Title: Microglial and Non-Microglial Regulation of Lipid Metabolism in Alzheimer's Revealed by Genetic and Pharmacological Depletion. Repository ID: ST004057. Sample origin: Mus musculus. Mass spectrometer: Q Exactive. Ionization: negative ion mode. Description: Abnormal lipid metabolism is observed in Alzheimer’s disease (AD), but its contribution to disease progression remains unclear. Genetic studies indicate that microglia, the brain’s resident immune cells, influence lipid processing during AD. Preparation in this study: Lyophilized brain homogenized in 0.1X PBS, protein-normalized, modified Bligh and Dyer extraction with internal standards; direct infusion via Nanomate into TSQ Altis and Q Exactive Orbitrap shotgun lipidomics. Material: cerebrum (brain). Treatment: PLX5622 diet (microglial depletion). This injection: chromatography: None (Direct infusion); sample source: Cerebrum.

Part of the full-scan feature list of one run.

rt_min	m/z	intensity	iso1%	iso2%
2.32	756.380	4.9e4	-	-
2.32	833.515	4.5e4	-	-
2.32	681.441	4.4e4	-	-
2.32	602.317	4.2e4	-	-
2.32	658.380	3.9e4	-	-
2.32	749.493	3.8e4	99	-
2.32	780.517	3.4e4	-	-
2.32	673.392	3.3e4	-	-
2.32	736.985	3.2e4	144	-
2.32	702.514	3.2e4	-	-
2.32	888.555	3.1e4	-	-
2.32	748.525	3.1e4	-	-
2.32	804.514	3.1e4	-	-
2.32	808.511	3.0e4	-	-
2.32	760.484	3.0e4	-	-
2.32	761.491	3.0e4	93	-
2.32	816.573	3.0e4	69	-
2.32	724.483	2.8e4	74	-
2.32	650.401	2.7e4	-	-
2.32	820.510	2.7e4	-	-
2.32	886.604	2.7e4	-	-
2.32	842.930	2.6e4	-	-
2.32	834.581	2.5e4	58	-
2.32	776.559	2.4e4	48	-
2.32	643.381	2.2e4	-	-
2.32	735.477	2.0e4	-	-
2.32	747.978	1.9e4	-	-
2.32	773.491	1.9e4	-	-
2.32	727.508	1.9e4	-	-
2.33	711.435	7.2e4	-	-
2.33	720.516	5.9e4	-	-
2.33	581.273	3.9e4	-	-
2.33	840.528	3.8e4	-	-
2.33	826.513	3.6e4	-	-
2.33	666.342	2.8e4	-	-
2.33	724.447	2.4e4	67	-
2.33	762.346	2.1e4	-	-
2.34	711.033	2.2e4	-	-
2.40	678.432	3.0e6	36	8
2.40	834.526	2.7e6	52	14
2.40	788.542	5.7e5	52	-
2.40	883.531	2.6e5	-	-
2.40	572.307	2.5e5	30	-
2.40	786.526	2.3e5	44	-
2.40	810.526	2.1e5	55	11
2.40	838.557	1.7e5	52	14
2.40	619.414	1.2e5	74	-
2.40	748.473	1.2e5	41	-
2.40	628.369	1.0e5	29	-
2.40	832.511	8.7e4	62	-
2.40	673.479	8.5e4	50	-
2.40	982.840	7.6e4	-	-
2.40	760.510	6.5e4	54	-
2.40	824.542	5.9e4	46	-
2.40	602.317	5.2e4	-	-
2.40	916.849	5.2e4	-	-
2.40	673.392	5.1e4	-	-
2.40	849.545	4.6e4	-	-
2.40	727.373	4.3e4	-	-
2.40	863.562	4.1e4	-	-
2.40	658.380	4.0e4	-	-
2.40	878.495	3.9e4	73	-
2.40	909.546	3.8e4	62	-
2.40	859.521	3.7e4	-	-
2.40	804.515	3.0e4	40	-
2.40	761.492	2.8e4	-	-
2.40	735.977	2.8e4	-	-
2.40	643.381	2.8e4	-	-
2.40	702.513	2.8e4	-	-
2.40	832.547	2.7e4	-	-
2.40	820.510	2.4e4	51	-
2.40	780.528	2.3e4	-	-
2.40	650.401	2.2e4	-	-
2.40	739.001	2.2e4	93	-
2.40	857.465	2.1e4	-	-
2.40	699.494	2.1e4	-	-
2.40	724.986	2.0e4	-	-
2.40	797.530	2.0e4	-	-
2.40	765.524	2.0e4	-	-
2.48	794.544	1.6e5	-	-
2.48	769.532	3.3e4	-	-
2.48	593.285	3.0e4	-	-
2.48	765.565	1.9e4	-	-
2.55	572.307	1.6e5	30	-
2.55	982.840	7.3e4	-	-
2.55	628.369	6.8e4	-	-
2.55	619.915	4.3e4	-	-
2.55	916.850	3.8e4	-	-
2.55	602.317	3.4e4	51	-
2.55	658.380	2.8e4	-	-
2.55	761.514	2.7e4	-	-
2.55	723.494	2.3e4	40	-
2.55	609.356	1.9e4	-	-
2.72	748.524	2.5e4	-	-
2.76	572.306	1.8e5	26	-
2.76	748.473	9.5e4	36	-
2.76	982.840	7.6e4	-	-
2.76	787.530	7.6e4	-	-
2.76	628.369	6.3e4	31	-
2.76	760.511	5.3e4	43	-
2.76	916.849	5.0e4	-	-
2.76	602.317	3.7e4	40	-
2.76	673.392	3.4e4	-	-
2.76	833.514	3.1e4	-	-
2.76	658.380	2.8e4	-	-
2.76	724.430	2.3e4	-	-
2.76	761.491	1.9e4	70	-
2.76	749.993	1.9e4	-	-
2.76	620.417	1.8e4	-	-
2.76	643.381	1.8e4	-	-
2.78	642.943	2.0e4	-	-
2.80	764.522	2.0e4	-	-
2.83	834.526	1.6e6	53	16
2.83	788.542	3.3e5	45	-
2.83	572.306	1.7e5	31	-
2.83	786.526	1.6e5	-	-
2.83	810.526	1.2e5	-	-
2.83	838.557	1.1e5	47	-
2.83	748.473	9.1e4	-	-
2.83	982.840	6.4e4	-	-
2.83	628.369	5.7e4	-	-
2.83	619.915	5.4e4	-	-
2.83	882.526	4.7e4	-	-
2.83	701.510	4.0e4	42	-
2.83	602.317	3.5e4	-	-
2.83	673.392	3.5e4	-	-
2.83	916.850	3.3e4	-	-
2.83	756.380	3.1e4	-	-
2.83	658.380	2.3e4	-	-
2.83	816.573	2.0e4	-	-
3.03	748.474	7.2e4	-	-
3.03	628.369	4.0e4	-	-
3.03	573.310	3.7e4	-	-
3.03	602.317	2.9e4	-	-
3.03	834.581	1.9e4	-	-
3.05	982.841	4.6e4	-	-
3.05	916.849	2.8e4	-	-
3.05	673.392	2.1e4	-	-
3.38	973.781	2.0e5	-	-
3.38	975.779	6.6e4	60	19
3.38	941.802	3.4e4	60	-
3.38	840.528	2.9e4	-	-
3.38	769.532	2.6e4	-	-
3.38	957.786	2.5e4	-	-
3.38	802.513	2.4e4	49	-
3.38	865.499	2.2e4	-	-
3.38	844.560	2.1e4	-	-
3.38	890.637	1.9e4	-	-
3.38	770.525	1.8e4	-	-
3.38	817.532	1.8e4	-	-
3.45	974.785	1.3e5	-	-
3.45	709.368	1.0e5	-	-
3.45	722.451	8.3e4	39	26
3.45	679.358	5.2e4	-	-
3.45	826.513	2.7e4	-	-
3.45	797.546	2.2e4	-	-
3.45	841.532	1.9e4	48	-
3.47	835.530	7.1e5	-	-
3.47	572.307	1.2e5	30	-
3.47	838.557	9.5e4	-	-
3.47	748.474	7.5e4	45	-
3.47	982.841	4.5e4	-	-
3.47	882.526	4.0e4	-	-
3.47	619.414	3.6e4	32	-
3.47	628.369	3.4e4	38	-
3.47	916.850	3.0e4	-	-
3.47	878.495	3.0e4	65	-
3.47	824.542	2.8e4	-	-
3.47	833.514	2.6e4	-	-
3.47	849.544	2.3e4	-	-
3.47	673.392	2.3e4	-	-
3.47	834.582	2.2e4	-	-
3.47	681.441	2.0e4	-	-
3.58	942.805	2.4e4	-	-
3.58	958.789	1.9e4	51	-
3.72	572.307	1.1e5	-	-
3.72	982.841	5.4e4	-	-
3.72	916.849	3.4e4	-	-
3.72	628.369	3.3e4	38	-
3.72	592.947	2.5e4	-	-
3.72	642.943	2.0e4	-	-
3.72	658.380	1.8e4	-	-
3.96	678.432	1.5e6	38	9
3.96	834.526	1.3e6	55	15
3.96	885.547	5.7e5	-	-
3.96	788.542	2.7e5	46	-
3.96	572.306	1.1e5	34	-
3.96	810.526	1.1e5	48	14
3.96	786.526	1.1e5	56	-
3.96	887.553	8.6e4	-	-
3.96	748.474	8.3e4	39	-
3.96	838.557	7.8e4	62	-
3.96	982.840	7.8e4	-	-
3.96	858.519	6.9e4	31	-
3.96	882.526	4.4e4	-	-
3.96	832.510	4.3e4	47	-
3.96	848.541	4.2e4	50	-
3.96	628.369	4.0e4	30	-
3.96	916.849	4.0e4	-	-
3.96	673.479	3.9e4	38	-
3.96	619.414	3.9e4	74	-
3.96	760.510	3.5e4	57	-
3.96	673.392	3.0e4	-	-
3.96	592.404	2.9e4	-	-
3.96	865.499	2.8e4	-	-
3.96	824.542	2.8e4	-	-
3.96	701.510	2.7e4	-	-
3.96	878.494	2.6e4	57	-
3.96	727.373	2.5e4	-	-
3.96	602.317	2.3e4	-	-
3.96	863.562	2.2e4	-	-
3.96	658.380	2.1e4	-	-
3.96	650.401	2.1e4	-	-
3.96	663.422	1.8e4	-	-
